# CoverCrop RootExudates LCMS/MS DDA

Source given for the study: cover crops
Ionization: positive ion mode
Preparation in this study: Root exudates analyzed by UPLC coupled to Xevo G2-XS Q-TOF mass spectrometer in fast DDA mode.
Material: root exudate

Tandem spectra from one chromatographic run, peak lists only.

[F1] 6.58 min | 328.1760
strong (>30%): 100.118 124.114 152.106
medium (5-30%): 81.038 83.087 97.099 98.096 100.110 107.053 109.074 124.108 124.121 125.123 132.077 148.038 149.100 156.088 189.113 204.993 245.136 267.142 269.073 282.190 282.229 293.148 310.252 310.272 328.181

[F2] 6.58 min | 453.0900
strong (>30%): 149.023 207.065 229.048
medium (5-30%): 171.007 265.107
weak (<5%): 208.069 230.049

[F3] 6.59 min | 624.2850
strong (>30%): 190.122 390.166 407.195
medium (5-30%): 105.032 190.131 218.115 218.125 248.132 275.147 286.107 327.136 329.186 344.158 345.147 351.171 362.175 373.141 391.163 391.179 408.202 528.161 543.144 573.247 608.291
weak (<5%): 105.038 265.157 329.176 500.167

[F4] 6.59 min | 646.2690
strong (>30%): 84.070 99.043 227.138 301.167 312.206 348.075 351.170 369.214 378.224 391.015 429.931 440.222 445.111 446.129 466.310 472.795 474.037 511.823 521.661 529.998 561.208 569.125 601.265 618.294 619.281 622.454 628.301 629.317

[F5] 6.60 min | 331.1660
strong (>30%): 133.066 159.120 249.127 249.162 250.187 313.187 314.199
medium (5-30%): 117.072 131.090 134.058 135.076 149.131 159.047 159.079 167.118 176.100 185.137 189.110 191.092 204.073 240.172 252.038 252.104 268.127 274.158 290.206 291.200 303.205

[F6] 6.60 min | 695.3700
strong (>30%): 121.059 165.129 165.146 193.096 200.173 245.106 337.037 367.102 373.326 397.130 416.323 430.841 433.046 442.832 467.338 549.204 572.859 641.273 643.385 649.332 660.478 677.273 677.391 687.033
medium (5-30%): 350.130 356.231 368.153 691.099

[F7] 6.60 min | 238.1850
strong (>30%): 81.071 93.071 97.072 100.079 117.077 121.104 139.113 155.090 156.054 194.093
medium (5-30%): 67.056 69.068 83.084 84.979 96.041 97.099 122.105 134.038 138.129 138.140 139.058 141.072 168.091 168.144 181.067 190.902 222.133 223.147

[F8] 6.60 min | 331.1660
strong (>30%): 170.033 313.189
medium (5-30%): 91.052 123.086 147.121 148.122 151.074 151.951 169.098 171.078 176.099 183.041 188.075 188.100 191.110 201.093 205.113 210.149 211.119 227.182 249.136 249.163 250.163 250.181 267.147 291.157 314.291 314.307

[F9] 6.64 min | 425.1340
strong (>30%): 109.074 112.120 207.067 219.099 241.056 247.056 262.113 270.142 291.958 307.153 344.191 367.090 367.119 368.126 384.156 384.181 385.211 402.242
medium (5-30%): 59.050 135.118 149.136 218.158 224.024 253.132 343.097 384.198 385.070 407.277

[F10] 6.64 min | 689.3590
strong (>30%): 133.095 159.072 192.074 233.121 307.116 318.161 333.405 414.323 467.195 479.257 488.232 497.233 539.300 544.306 552.939 566.379 569.879 576.390 579.957 603.090 644.356 668.986 679.273
medium (5-30%): 143.071 260.079 398.166 498.221 547.134

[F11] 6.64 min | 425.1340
strong (>30%): 99.047 114.088 117.090 143.110 147.123 169.043 207.065 207.148 219.078 219.099 224.119 224.169 237.174 247.051 254.120 258.997 274.186 279.158 288.170 294.036 326.311 342.120 343.146 344.182 352.185 363.253 367.120 390.237

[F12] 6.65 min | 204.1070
strong (>30%): 79.055 105.036 122.060
medium (5-30%): 77.038 79.063 83.085 95.087 106.038 164.062
weak (<5%): 77.045 104.052

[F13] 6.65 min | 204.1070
strong (>30%): 79.054 105.033 105.038 122.058 122.065
medium (5-30%): 55.053 77.035 77.041 79.065 128.071 144.095 162.052
weak (<5%): 106.037 157.101 176.064

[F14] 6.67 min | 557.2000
strong (>30%): 281.100 299.110 367.138 385.147 453.173 471.183
medium (5-30%): 195.065 213.066 300.117 368.144 386.152 454.183 471.208

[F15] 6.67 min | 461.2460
strong (>30%): 389.252
medium (5-30%): 265.110 362.189 370.093 380.052 390.254
weak (<5%): 100.047 380.067 380.126

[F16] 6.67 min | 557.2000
strong (>30%): 281.100 299.112 367.137 385.149 453.174 471.185
medium (5-30%): 195.062 213.071 368.137 386.163 454.179
weak (<5%): 300.117 472.197

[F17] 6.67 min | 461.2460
strong (>30%): 389.250
medium (5-30%): 103.044 171.107 199.101 207.062 262.085 265.093 265.112 313.198 371.237 379.083 379.177 380.055 389.274 390.258 390.274 421.147 444.281
weak (<5%): 166.128 215.094 244.138 307.160 339.110 364.142 393.664 407.898 410.123

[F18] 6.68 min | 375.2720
strong (>30%): 211.146 293.223
medium (5-30%): 193.137 294.228

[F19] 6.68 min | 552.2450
strong (>30%): 155.072 173.080 259.119
medium (5-30%): 69.033 156.080 211.083 236.122 241.107 260.118 277.130 284.106 303.168 346.163 363.164 364.168 367.131 413.190 468.162 523.784 524.795 543.812 552.249
weak (<5%): 139.080 221.116 295.059 311.077 358.215 478.270

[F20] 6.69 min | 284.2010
strong (>30%): 111.123 266.184 266.207
medium (5-30%): 85.031 90.049 95.088 110.061 111.053 115.011 123.052 139.119 141.069 149.032 153.140 166.124 167.080 184.110 186.102 191.075 198.058 202.108 223.137 224.100 224.140 227.130 228.105 228.120 267.200

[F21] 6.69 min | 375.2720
strong (>30%): 193.134 211.146 293.222
medium (5-30%): 194.144 294.227
weak (<5%): 275.212

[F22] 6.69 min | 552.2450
strong (>30%): 155.072
medium (5-30%): 69.035 156.070 156.079 173.079 173.091 191.090 241.110 242.110 259.118 260.114 277.122 277.141 308.177 379.175 394.211 423.262 454.363
weak (<5%): 153.091 266.079 272.123 309.204 341.158 353.164 360.173 380.172 507.077 530.306

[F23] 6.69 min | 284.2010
strong (>30%): 119.088 199.078 222.108 266.156 266.184 266.196
medium (5-30%): 85.965 95.051 110.103 127.023 135.043 138.125 138.132 152.066 157.107 174.126 183.117 198.127 202.163 211.047 224.241 226.169 238.172 239.149 243.143 254.194 266.249 268.203

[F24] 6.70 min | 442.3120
strong (>30%): 59.048 117.093 397.205
medium (5-30%): 170.077 184.128 189.048 218.930 229.140 232.106 236.133 261.093 274.123 285.212 317.065 319.015 319.168 330.215 334.149 339.218 340.213 344.150 383.134 398.329 402.228 405.244 415.222 424.134 425.294

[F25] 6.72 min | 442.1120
strong (>30%): 59.049 117.091 424.172
medium (5-30%): 94.074 101.103 113.062 127.081 153.110 188.082 209.139 233.173 233.208 234.192 236.930 236.946 244.136 254.948 264.123 290.081 333.099 355.124 360.129 360.241 375.045 397.200 401.093 401.200 405.224

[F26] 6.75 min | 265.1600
strong (>30%): 101.035
medium (5-30%): 83.086 183.112

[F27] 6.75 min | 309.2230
strong (>30%): 100.077 111.045 128.071 182.154 210.150
medium (5-30%): 82.067 110.058 127.084 183.160 209.166 211.152

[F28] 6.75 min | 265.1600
strong (>30%): 101.035
medium (5-30%): 83.086 183.113

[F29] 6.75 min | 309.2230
strong (>30%): 111.045 128.071 182.154 210.150
medium (5-30%): 100.076 100.082 100.114 110.060 127.093 129.073 183.157 209.165 209.177 211.156

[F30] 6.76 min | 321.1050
strong (>30%): 285.159
medium (5-30%): 119.089 133.108 162.055 162.095 165.068 169.142 179.109 183.117 199.061 203.087 203.897 204.099 205.092 205.101 221.077 231.114 232.065 239.088 250.265 258.181 259.107 263.162 275.172 277.100 286.156 304.128 307.027

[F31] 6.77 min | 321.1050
strong (>30%): 285.157
medium (5-30%): 98.988 100.112 121.067 152.109 154.976 183.111 205.103 207.132 211.129 239.188 249.113 253.052 258.196 263.172 263.180 276.109 277.191 280.105 285.169 285.209 286.148 286.163
weak (<5%): 121.026 129.068 181.968 207.030 241.019

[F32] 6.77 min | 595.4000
strong (>30%): 331.237
medium (5-30%): 287.174 332.238

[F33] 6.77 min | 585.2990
strong (>30%): 287.176 321.135
medium (5-30%): 288.185 322.138

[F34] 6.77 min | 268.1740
strong (>30%): 83.089 86.024 103.049 158.102 170.098 210.128 238.165 253.053 268.171
medium (5-30%): 105.059 105.998 121.031 136.058 142.943 159.110 173.119 182.103 184.065 185.141 186.129 187.051 196.116 198.134 225.081 240.168 250.153 250.162 250.171

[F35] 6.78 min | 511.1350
strong (>30%): 265.108
medium (5-30%): 149.024 207.065 266.111 287.092

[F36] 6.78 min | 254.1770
strong (>30%): 109.103
medium (5-30%): 81.069 83.093 91.051 91.064 100.114 109.061 125.064 127.001 127.120 153.075 157.105 159.042 171.120 179.056 183.107 195.100 197.110 197.126 199.151 210.125 210.136 225.149 236.145 238.169 239.031 239.157 239.168

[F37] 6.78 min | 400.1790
strong (>30%): 121.100 125.025 152.153 213.133 226.015 236.133 273.058 277.072 305.199 308.108 346.213 359.188 359.231 360.041 360.115 360.231 372.189 382.113
medium (5-30%): 99.047 185.043 187.108 209.085 227.138 257.076 266.214 355.170 357.191 383.145

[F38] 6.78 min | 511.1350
strong (>30%): 265.107
medium (5-30%): 149.023 207.065 266.111 287.091

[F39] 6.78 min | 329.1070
strong (>30%): 288.178
medium (5-30%): 287.171 287.180 289.185 289.204
weak (<5%): 206.101

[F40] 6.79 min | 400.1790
strong (>30%): 110.103 112.997 157.113 161.138 163.112 171.107 175.119 183.120 191.107 204.106 207.069 221.159 227.071 239.086 239.098 277.096 310.237 315.059 318.137 355.187 357.209 359.191 359.235 360.214 362.206 364.188 376.095
medium (5-30%): 107.091

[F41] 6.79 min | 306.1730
strong (>30%): 218.103 225.169
medium (5-30%): 67.059 92.029 114.991 137.005 147.043 158.099 165.153 176.111 181.080 204.073 204.140 206.116 207.932 216.172 225.151 236.079 236.104 250.098 264.176 265.204 267.073 270.217 271.167 274.176 288.274 289.188

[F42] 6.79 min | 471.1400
strong (>30%): 149.024 207.066 265.107
medium (5-30%): 150.026 208.065 266.111
weak (<5%): 189.055 196.967 203.096

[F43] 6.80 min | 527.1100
strong (>30%): 114.097 126.129 136.073 177.111 183.072 210.100 211.208 240.130 254.126 265.108 265.120 266.110 271.104 301.099 323.154 357.106 359.190 381.184 409.121 427.372 430.289 430.373 439.234 444.969 447.300 456.227 491.253 510.222

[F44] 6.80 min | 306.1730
strong (>30%): 98.060 100.115 105.065 108.052 121.104 151.112 181.130 195.069 202.134 209.062 225.160 232.111 234.130 238.128 247.113 247.124 247.162 268.193 273.065
medium (5-30%): 72.047 81.070 135.040 183.072 220.118 225.171 243.193 261.177 266.131

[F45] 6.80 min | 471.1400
strong (>30%): 149.026 207.066 265.111
medium (5-30%): 150.029 161.062 207.078 265.100
weak (<5%): 189.064

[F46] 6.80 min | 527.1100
strong (>30%): 240.134 265.104 265.123 483.306 527.118
medium (5-30%): 95.048 115.065 147.074 149.022 149.030 186.131 189.060 198.157 207.059 245.144 254.097 324.758 358.185 389.007 407.180 442.169 445.072 450.212 453.186 467.221 470.715 486.199 510.368

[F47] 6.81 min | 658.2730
strong (>30%): 224.107 252.103 390.168 407.192
medium (5-30%): 105.033 226.119 303.139 328.117 344.164 345.141 345.152 362.176 363.176 389.183 391.171 408.193 641.270 642.268
weak (<5%): 225.108 327.135

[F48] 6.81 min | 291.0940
strong (>30%): 105.034 159.114 173.061
medium (5-30%): 106.041 109.063 111.047 117.078 131.089 159.123 183.115 185.093 209.106 225.124 246.194
weak (<5%): 105.067 160.123 209.096

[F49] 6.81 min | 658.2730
strong (>30%): 224.111 390.167 407.194
medium (5-30%): 105.033 225.109 248.124 252.105 303.133 327.134 328.124 328.144 344.167 345.143 362.167 363.179 372.174 391.167 408.193 641.256 658.264
weak (<5%): 136.080 183.086 328.112 364.166 516.279 641.279 642.281

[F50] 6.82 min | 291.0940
strong (>30%): 105.034 159.116
medium (5-30%): 77.042 91.052 105.043 106.035 117.071 119.086 131.078 137.102 141.067 147.116 147.126 157.103 159.126 173.064 175.147 175.154 179.082 185.099 186.102 188.973 205.092 227.183 231.107 235.132 249.151 264.918

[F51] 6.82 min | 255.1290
strong (>30%): 81.073 107.083 109.098 109.106 135.079 149.129 151.150 159.120 199.133 209.093 212.147 226.159 227.168 238.149 241.187
medium (5-30%): 95.088 125.097 129.062 135.118 139.079 167.146 172.122 182.095 184.115 185.134 199.121 238.158 241.175
